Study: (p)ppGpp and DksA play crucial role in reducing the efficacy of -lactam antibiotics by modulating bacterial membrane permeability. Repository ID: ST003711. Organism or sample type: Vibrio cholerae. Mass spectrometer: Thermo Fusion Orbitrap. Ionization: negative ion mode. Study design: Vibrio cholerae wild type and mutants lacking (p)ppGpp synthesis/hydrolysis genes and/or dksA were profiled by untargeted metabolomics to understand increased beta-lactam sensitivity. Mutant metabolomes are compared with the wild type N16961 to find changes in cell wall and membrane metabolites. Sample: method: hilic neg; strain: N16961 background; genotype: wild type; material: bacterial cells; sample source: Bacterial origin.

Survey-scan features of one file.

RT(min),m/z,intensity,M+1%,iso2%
7.11,156.9656,3.2e4,-,-
7.11,350.8697,3.2e4,-,-
7.11,448.8468,2.3e4,-,-
7.11,118.9306,2.0e4,-,-
7.11,590.8138,2.0e4,-,-
7.11,396.8577,9.8e3,-,-
7.11,450.8451,8.4e3,-,-
7.11,550.7744,8.2e3,-,-
7.11,494.8349,6.7e3,-,-
7.11,120.9276,5.9e3,-,-
7.14,378.8646,4.8e4,-,-
7.14,324.9139,4.1e4,-,-
7.14,280.8876,3.8e4,-,-
7.14,476.8417,3.6e4,-,-
7.14,157.0139,3.4e4,-,-
7.14,384.8671,3.2e4,-,-
7.14,298.9170,3.0e4,-,-
7.14,286.8901,2.7e4,-,-
7.14,494.8707,2.2e4,-,-
7.14,786.7677,1.8e4,-,-
7.14,772.7718,1.5e4,-,-
7.14,592.8307,1.5e4,-,-
7.14,478.8396,1.4e4,-,-
7.14,230.9236,1.4e4,-,-
7.14,314.8852,1.4e4,-,-
7.14,546.8240,1.4e4,-,-
7.14,690.8079,1.3e4,-,-
7.14,662.7671,1.3e4,-,-
7.14,644.8009,1.3e4,-,-
7.14,380.8804,1.3e4,-,-
7.14,690.7889,1.3e4,-,-
7.14,156.8752,1.2e4,-,-
7.14,560.8030,1.2e4,-,-
7.14,212.9574,1.0e4,-,-
7.14,760.7440,9.5e3,-,-
7.14,674.7750,9.4e3,-,-
7.14,624.8115,9.2e3,-,-
7.14,282.8857,9.1e3,-,-
7.14,370.8515,7.5e3,-,-
7.14,352.2132,7.1e3,-,-
7.14,468.8285,6.9e3,-,-
7.14,762.7421,6.5e3,-,-
7.14,648.7512,6.4e3,-,-
7.14,314.9803,6.2e3,-,-
7.14,650.7491,5.0e3,-,-
7.17,672.7960,4.9e4,-,-
7.17,328.9007,4.8e4,-,-
7.17,550.8786,4.6e4,-,-
7.17,452.9016,4.6e4,-,-
7.17,648.8557,4.6e4,-,-
7.17,114.9802,4.0e4,-,-
7.17,156.4688,3.7e4,-,-
7.17,157.5154,3.5e4,-,-
7.17,396.8940,3.3e4,-,-
7.17,356.9415,2.8e4,-,-
7.17,139.9755,2.8e4,-,-
7.17,786.7870,2.7e4,-,-
7.17,770.7733,2.7e4,-,-
7.17,426.8777,2.6e4,-,-
7.17,674.7942,2.6e4,-,-
7.17,576.8170,2.4e4,-,-
7.17,482.8442,2.3e4,-,-
7.17,354.9246,2.3e4,-,-
7.17,330.8982,2.3e4,-,-
7.17,606.8638,2.1e4,-,-
7.17,552.8765,1.9e4,-,-
7.17,650.8540,1.9e4,-,-
7.17,428.8753,1.7e4,-,-
7.17,412.9077,1.7e4,-,-
7.17,386.8648,1.6e4,-,-
7.17,564.7898,1.6e4,-,-
7.17,143.9704,1.5e4,-,-
7.17,288.8875,1.5e4,-,-
7.17,658.7793,1.4e4,-,-
7.17,380.8628,1.3e4,-,-
7.17,526.8341,1.2e4,-,-
7.17,664.7647,1.2e4,-,-
7.17,484.8416,1.2e4,-,-
7.17,532.9256,1.1e4,-,-
7.17,314.9308,1.1e4,-,-
7.17,788.7664,1.1e4,-,-
7.17,282.9032,9.7e3,-,-
7.17,580.8214,8.6e3,-,-
7.17,592.8117,8.2e3,-,-
7.17,144.9545,8.0e3,-,-
7.17,744.7755,7.8e3,-,-
7.17,256.9473,7.5e3,-,-
7.17,264.9610,7.2e3,-,-
7.17,626.8091,5.8e3,-,-
7.17,97.9771,5.7e3,-,-
7.17,356.9226,5.5e3,-,-
7.17,134.0358,5.2e3,-,-
7.17,630.7856,5.0e3,-,-
7.20,434.9481,3.3e4,-,-
7.20,224.1657,1.8e4,-,-
7.23,322.9555,2.6e4,-,-
7.23,338.9693,2.2e4,-,-
7.26,224.9783,3.1e4,-,-
7.29,178.9726,3.4e4,-,-
7.29,167.9832,8.0e3,-,-
7.32,348.9663,3.5e4,-,-
7.32,320.9712,3.1e4,-,-
7.32,143.9912,2.9e4,-,-
7.32,364.9609,2.7e4,-,-
7.32,748.9457,2.5e4,-,-
7.32,102.9567,2.2e4,-,-
7.32,260.9760,2.1e4,-,-
7.32,314.9689,2.0e4,-,-
7.32,238.9682,2.0e4,-,-
7.32,468.9462,1.8e4,-,-
7.32,141.0859,1.7e4,-,-
7.32,171.0275,1.5e4,-,-
7.32,299.0064,1.1e4,-,-
7.35,198.9755,4.4e4,-,-
7.35,140.9188,3.9e4,-,-
7.35,166.9937,3.5e4,-,-
7.35,266.9631,2.9e4,-,-
7.35,606.9708,2.8e4,-,-
7.35,721.9598,2.5e4,-,-
7.35,600.9704,2.4e4,-,-
7.35,402.9746,2.4e4,-,-
7.35,830.9489,2.4e4,-,-
7.35,84.9905,2.3e4,-,-
7.35,332.0033,2.3e4,-,-
7.35,764.9768,2.3e4,-,-
7.35,140.9785,2.1e4,-,-
7.35,598.9549,2.1e4,-,-
7.35,518.9677,1.9e4,-,-
7.35,512.9866,1.8e4,-,-
7.35,140.9144,1.8e4,-,-
7.35,200.9726,1.7e4,-,-
7.35,599.9626,1.5e4,-,-
7.35,666.9426,1.4e4,-,-
7.35,182.0128,1.3e4,-,-
7.35,504.9714,1.3e4,-,-
7.35,471.9912,1.2e4,-,-
7.35,436.9644,9.8e3,-,-
7.38,194.9887,5.0e4,-,-
7.38,141.4622,5.0e4,-,-
7.38,446.9821,3.4e4,-,-
7.38,577.0099,3.3e4,-,-
7.38,632.9520,2.3e4,-,-
7.38,223.0615,2.2e4,-,-
7.38,141.0700,2.0e4,-,-
7.38,316.9844,2.0e4,-,-
7.38,140.0085,1.8e4,-,-
7.38,127.0191,1.6e4,-,-
7.38,464.9594,1.6e4,-,-
7.38,344.9791,1.3e4,-,-
7.38,673.9504,1.3e4,-,-
7.41,698.5002,4.6e4,-,-
7.41,832.9846,4.4e4,-,-
7.41,702.9717,4.4e4,-,-
7.41,743.9736,4.3e4,-,-
7.41,803.9630,4.2e4,-,-
7.41,661.9700,4.0e4,-,-
7.41,620.9678,3.7e4,-,-
7.41,895.0193,3.7e4,-,-
7.41,854.9979,3.6e4,-,-
7.41,912.9519,3.5e4,-,-
7.41,567.9857,3.5e4,-,-
7.41,282.9580,3.4e4,-,-
7.41,553.0117,3.4e4,-,-
7.41,739.5023,3.4e4,-,-
7.41,673.0284,3.2e4,-,-
7.41,897.5305,3.1e4,-,-
7.41,710.4807,3.1e4,-,-
7.41,82.0032,3.1e4,-,-
7.41,884.9571,3.0e4,78,-
7.41,669.4795,2.9e4,-,-
7.41,682.9736,2.9e4,-,-
7.41,688.9739,2.8e4,-,-
7.41,729.9756,2.6e4,-,-
7.41,528.9855,2.4e4,-,-
7.41,872.0379,2.3e4,-,-
7.41,802.9537,2.2e4,-,-
7.41,628.9662,2.1e4,-,-
7.41,769.0101,2.0e4,-,-
7.41,884.0176,2.0e4,-,-
7.41,691.4926,2.0e4,-,-
7.41,610.9879,1.9e4,-,-
7.41,994.9556,1.9e4,-,-
7.41,512.9725,1.9e4,-,-
7.41,837.9569,1.9e4,-,-
7.41,430.9692,1.6e4,-,-
7.41,828.9902,1.6e4,-,-
7.41,658.9762,1.6e4,-,-
7.41,966.9614,1.4e4,-,-
7.41,792.4840,1.4e4,-,-
7.41,698.9779,1.3e4,-,-
7.41,113.9933,1.1e4,-,-
7.41,71.0137,1.0e4,-,-
7.44,664.9840,5.0e4,-,-
7.44,716.9974,4.4e4,-,-
7.44,918.9804,4.0e4,-,-
7.44,305.0898,3.5e4,-,-
7.44,658.9550,3.5e4,-,-
7.44,225.1108,3.3e4,-,-
7.44,705.9855,3.3e4,-,-
7.44,746.9871,2.9e4,-,-
7.44,758.9675,2.8e4,-,-
7.44,306.4459,2.7e4,-,-
7.44,606.9989,2.6e4,-,-
7.44,794.9668,2.6e4,-,-
7.44,914.9882,2.5e4,-,-
7.44,545.9727,2.4e4,-,-
7.44,799.0005,2.2e4,-,-
7.44,676.9644,2.2e4,-,-
7.44,770.9487,2.2e4,-,-
7.44,387.1216,2.1e4,-,-
7.44,222.9891,2.0e4,-,-
7.44,712.9634,1.9e4,-,-
7.44,446.9640,1.6e4,-,-
7.44,594.9615,1.6e4,-,-
7.44,594.9760,1.5e4,-,-
7.44,126.9833,1.4e4,-,-
7.44,528.9673,1.3e4,-,-
7.44,755.9537,1.2e4,-,-
7.44,942.9991,1.1e4,-,-
7.46,141.1159,2.8e4,-,-
7.46,346.9740,2.8e4,-,-
7.46,576.9520,2.6e4,-,-
7.46,582.9802,2.5e4,-,-
7.46,630.9602,2.2e4,-,-
7.46,740.9585,2.0e4,-,-
7.46,428.9773,1.5e4,-,-
7.46,546.9627,1.5e4,-,-
7.46,232.9656,1.3e4,-,-
7.49,142.9959,4.0e4,-,-
7.49,368.9770,2.7e4,-,-
7.49,606.9420,1.6e4,-,-
7.49,286.9739,1.4e4,-,-
7.49,386.9433,1.3e4,-,-
7.49,264.9709,1.3e4,-,-
7.49,614.9294,1.2e4,-,-
7.52,344.9584,3.9e4,-,-
7.52,466.9540,1.7e4,-,-
7.52,204.9706,1.3e4,-,-
7.52,458.9669,1.2e4,-,-
7.52,248.9396,9.7e3,-,-
7.52,566.9231,8.9e3,-,-
7.52,304.9400,7.8e3,-,-
7.52,330.9427,6.6e3,-,-
7.55,220.9446,2.1e4,-,-
7.55,442.9354,1.9e4,-,-
7.55,302.9478,1.6e4,-,-
7.55,524.9387,1.5e4,-,-
7.55,100.9855,1.4e4,-,-
7.55,402.9169,1.4e4,-,-
7.55,320.9140,1.4e4,-,-
7.55,118.9516,1.3e4,-,-
7.55,384.9510,1.3e4,-,-
7.55,222.9369,1.2e4,-,-
7.55,119.9468,1.2e4,-,-
7.55,74.9617,1.1e4,-,-
7.55,418.9486,9.9e3,-,-
7.55,582.8975,9.8e3,-,-
7.55,101.9807,9.6e3,-,-
7.55,622.9157,8.8e3,-,-
7.55,146.9659,8.7e3,-,-
7.55,564.9313,8.5e3,-,-
7.55,442.9092,8.3e3,-,-
7.55,646.9343,6.3e3,-,-
7.55,680.8748,6.0e3,-,-
7.55,540.9701,5.5e3,-,-
7.58,360.9324,2.4e4,-,-
7.58,376.9636,2.1e4,-,-
7.58,336.9453,1.9e4,-,-
7.58,500.8940,1.2e4,-,-
7.58,400.9249,1.2e4,-,-
7.58,540.9125,1.1e4,-,-
7.58,418.8908,1.0e4,-,-
7.58,482.9280,9.6e3,-,-
7.58,434.9224,8.4e3,-,-
7.58,384.8937,8.3e3,-,-
7.58,296.9528,7.8e3,-,-
7.58,376.8805,7.2e3,-,-
7.58,564.8739,7.0e3,-,-
7.58,458.8836,6.6e3,-,-
7.58,302.8904,6.4e3,-,-
7.58,312.9009,5.5e3,-,-
7.58,360.9065,5.4e3,-,-
7.58,240.9080,5.3e3,-,-
7.61,238.9108,2.2e4,-,-
7.61,318.9218,1.5e4,-,-
7.61,458.9095,1.2e4,-,-
7.61,598.8715,9.9e3,-,-
7.61,118.9181,9.2e3,-,-
7.61,498.9020,8.1e3,-,-
7.61,338.8852,7.8e3,-,-
7.61,420.8884,6.3e3,-,-
7.61,323.0287,6.3e3,-,-
7.61,78.9187,5.2e3,-,-
7.61,622.8330,5.1e3,-,-
7.64,92.9278,3.5e4,-,-
7.64,254.9421,1.1e4,-,-
7.64,474.9407,8.2e3,-,-
7.64,312.8434,7.1e3,-,-
7.64,410.8779,5.6e3,-,-
7.64,580.9049,5.2e3,-,-
7.64,274.8875,5.1e3,-,-
7.64,580.8476,5.1e3,-,-
7.64,494.8207,4.9e3,-,-
7.67,94.9249,2.2e4,-,-
7.67,352.9192,1.3e4,-,-
7.67,259.0226,1.3e4,-,-
7.67,450.8963,9.9e3,-,-
7.67,180.8399,9.9e3,-,-
7.67,294.8773,9.3e3,-,-
7.67,518.8653,8.0e3,-,-
7.67,298.9318,5.8e3,-,-
7.67,572.8345,5.5e3,-,-
7.67,474.8574,5.4e3,-,-
7.70,278.9293,4.4e4,-,-
7.70,336.8880,1.9e4,-,-
7.70,146.0457,1.1e4,-,-
7.70,78.9589,1.1e4,-,-
7.70,143.9154,9.2e3,-,-
7.70,614.8453,9.0e3,-,-
7.70,264.9137,7.4e3,-,-
7.70,191.1077,6.1e3,-,-
7.70,375.2486,6.0e3,-,-
7.70,216.8634,5.2e3,-,-
7.70,394.9298,5.2e3,-,-
7.73,130.0872,1.6e4,-,-
7.73,516.8678,9.8e3,-,-
7.73,416.8989,7.6e3,-,-
7.73,556.8034,6.9e3,-,-
7.73,280.9274,6.8e3,-,-
7.73,396.9089,6.1e3,-,-
7.73,280.9085,5.4e3,-,-
7.73,215.0099,5.1e3,-,-
7.76,294.9605,1.8e4,-,-
7.76,270.9161,1.3e4,-,-
7.76,338.9890,1.3e4,-,-
7.76,228.2051,9.8e3,-,-
7.76,490.8315,7.3e3,-,-
7.76,436.8624,7.2e3,-,-
7.76,400.8675,6.8e3,-,-
7.76,510.7950,6.7e3,-,-
7.76,314.8407,6.1e3,-,-
7.76,638.8897,6.0e3,-,-
7.76,131.0348,5.3e3,-,-
7.79,434.8646,1.2e4,-,-
7.79,115.0035,1.1e4,-,-
7.79,230.8403,9.7e3,-,-
7.79,220.8873,6.7e3,-,-
7.79,328.8748,6.5e3,-,-
7.79,412.8178,6.3e3,-,-
7.79,492.8233,6.2e3,-,-
7.79,139.0512,6.1e3,-,-
7.82,236.9186,2.4e4,-,-
7.82,392.9378,1.3e4,-,-
7.82,556.8864,8.7e3,-,-
7.82,410.8202,7.5e3,-,-
7.82,630.8193,7.4e3,-,-
7.82,370.8907,7.4e3,-,-
7.82,169.0869,5.4e3,-,-
7.82,590.8023,5.2e3,-,-
7.82,498.8446,4.9e3,-,-
7.82,183.1026,4.9e3,-,-
7.85,154.0621,1.3e4,-,-
7.85,378.8856,7.1e3,-,-
7.85,420.2507,6.7e3,-,-
7.85,213.1496,5.9e3,-,-
7.85,426.8517,5.6e3,-,-
7.88,134.0471,4.3e4,-,-
7.88,254.8848,2.8e4,-,-
7.88,392.8545,8.2e3,-,-
7.88,314.9058,7.5e3,-,-
7.88,606.7762,6.8e3,-,-
7.88,412.8829,6.8e3,-,-
7.88,180.0877,5.8e3,-,-
7.88,514.8759,5.2e3,-,-
7.88,632.8166,5.1e3,-,-
7.91,334.8958,1.5e4,-,-
7.91,116.0715,1.3e4,-,-
7.91,532.8418,1.1e4,-,-
7.91,246.8716,8.2e3,-,-
7.91,508.7975,6.7e3,-,-
7.91,269.2488,6.7e3,-,-
7.91,474.8000,5.4e3,-,-
7.91,534.8394,5.0e3,-,-
7.94,122.0246,4.0e4,-,-
7.94,310.8513,1.3e4,-,-
7.94,346.0560,1.1e4,-,-
7.94,256.8820,1.1e4,-,-
7.94,232.9755,9.6e3,-,-
7.94,654.8637,5.3e3,-,-
7.97,354.8594,1.2e4,-,-
7.97,254.2208,1.2e4,-,-
7.97,223.0824,5.3e3,-,-
8.00,128.9594,7.7e3,-,-
8.00,212.8741,7.3e3,-,-
8.00,466.7871,5.2e3,-,-
8.00,211.1340,5.0e3,-,-
8.02,176.8433,1.8e4,-,-
8.02,466.8703,9.6e3,-,-
8.02,486.8155,5.9e3,-,-
8.02,510.8600,5.9e3,-,-
